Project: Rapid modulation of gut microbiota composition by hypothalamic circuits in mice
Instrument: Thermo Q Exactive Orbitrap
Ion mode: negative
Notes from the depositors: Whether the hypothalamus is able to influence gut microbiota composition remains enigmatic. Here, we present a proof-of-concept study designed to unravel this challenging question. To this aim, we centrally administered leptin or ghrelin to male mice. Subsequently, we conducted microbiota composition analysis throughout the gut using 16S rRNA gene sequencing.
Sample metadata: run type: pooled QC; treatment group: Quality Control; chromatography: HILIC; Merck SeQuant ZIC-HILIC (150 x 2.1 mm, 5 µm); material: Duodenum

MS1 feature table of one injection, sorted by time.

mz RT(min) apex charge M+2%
182.982 3.44 3.8e5 - -
695.468 3.44 3.3e5 1 -
135.033 3.44 2.7e5 - -
723.499 3.44 2.4e5 1 26
238.021 3.44 2.3e5 - -
218.997 3.44 2.2e5 - -
159.031 3.44 2.1e5 - -
259.022 3.44 1.0e5 - -
182.923 3.44 6.6e4 - -
325.239 3.44 4.9e4 - -
138.972 3.44 4.1e4 - -
158.011 3.44 3.8e4 - -
467.192 3.50 7.2e5 1 -
144.068 3.50 5.0e5 - -
90.028 3.50 4.7e5 - -
251.052 3.50 3.6e5 - -
169.052 3.50 2.7e5 - -
196.008 3.50 2.4e5 - -
170.047 3.50 2.0e5 - -
697.484 3.50 1.5e5 - -
224.034 3.50 9.9e4 - -
167.039 3.50 8.8e4 - -
74.025 3.50 7.0e4 - -
112.991 3.50 6.8e4 - -
393.195 3.50 6.7e4 - -
183.034 3.50 4.8e4 - -
160.898 3.50 4.5e4 - -
349.003 3.50 4.2e4 - -
239.077 3.55 6.5e5 - -
131.036 3.55 5.2e5 - -
164.987 3.55 4.9e5 - -
308.154 3.55 3.1e5 - -
71.014 3.55 2.9e5 - -
116.037 3.55 2.8e5 - -
182.023 3.55 2.1e5 - -
113.026 3.55 1.8e5 - -
276.989 3.55 1.2e5 - -
645.345 3.55 1.2e5 - -
188.036 3.55 1.1e5 - -
183.005 3.55 9.7e4 - -
190.019 3.55 9.7e4 - -
101.025 3.55 9.4e4 - -
165.031 3.55 8.8e4 - -
251.041 3.55 7.1e4 - -
379.213 3.55 7.1e4 - -
114.021 3.55 6.8e4 - -
336.112 3.55 6.5e4 - -
648.344 3.55 5.5e4 - -
279.102 3.55 4.1e4 - -
127.005 3.55 3.4e4 - -
209.042 3.61 8.2e5 1 -
850.369 3.61 2.3e5 1 -
193.036 3.61 1.4e5 - -
203.998 3.61 6.8e4 - -
156.006 3.61 4.9e4 - -
203.057 3.61 4.9e4 - -
136.971 3.61 3.3e4 - -
181.038 3.61 2.6e4 - -
296.081 3.66 2.5e5 - -
192.035 3.66 2.1e5 - -
414.065 3.66 1.8e5 - -
247.063 3.66 1.5e5 - -
91.029 3.66 9.5e4 - -
187.043 3.66 7.9e4 - -
128.984 3.66 7.4e4 - -
138.861 3.66 7.1e4 - -
717.473 3.66 5.3e4 - -
167.003 3.66 5.2e4 - -
221.031 3.66 4.6e4 - -
246.067 3.66 4.6e4 - -
161.027 3.66 4.1e4 - -
453.287 3.66 3.5e4 - -
173.048 3.66 3.2e4 - -
131.047 3.72 8.8e5 - -
134.866 3.72 7.0e5 - -
232.065 3.72 6.2e5 - -
150.036 3.72 5.8e5 - -
265.067 3.72 4.3e5 - -
330.024 3.72 3.8e5 - -
136.864 3.72 2.9e5 - -
268.031 3.72 2.5e5 - -
280.078 3.72 2.5e5 - -
88.041 3.72 2.0e5 - -
229.006 3.72 1.8e5 - -
302.136 3.72 1.5e5 - -
246.098 3.72 1.4e5 - -
248.078 3.72 1.4e5 - -
236.005 3.72 1.2e5 - -
485.166 3.72 8.4e4 - -
762.497 3.72 6.6e4 - -
492.227 3.72 6.3e4 - -
177.041 3.72 5.8e4 - -
159.888 3.72 5.8e4 - -
146.037 3.72 4.3e4 - -
246.941 3.72 4.1e4 - -
69.009 3.72 3.9e4 - -
125.037 3.72 3.6e4 - -
453.306 3.72 2.6e4 - -
170.055 3.72 2.3e4 - -
671.466 3.77 4.8e5 1 9
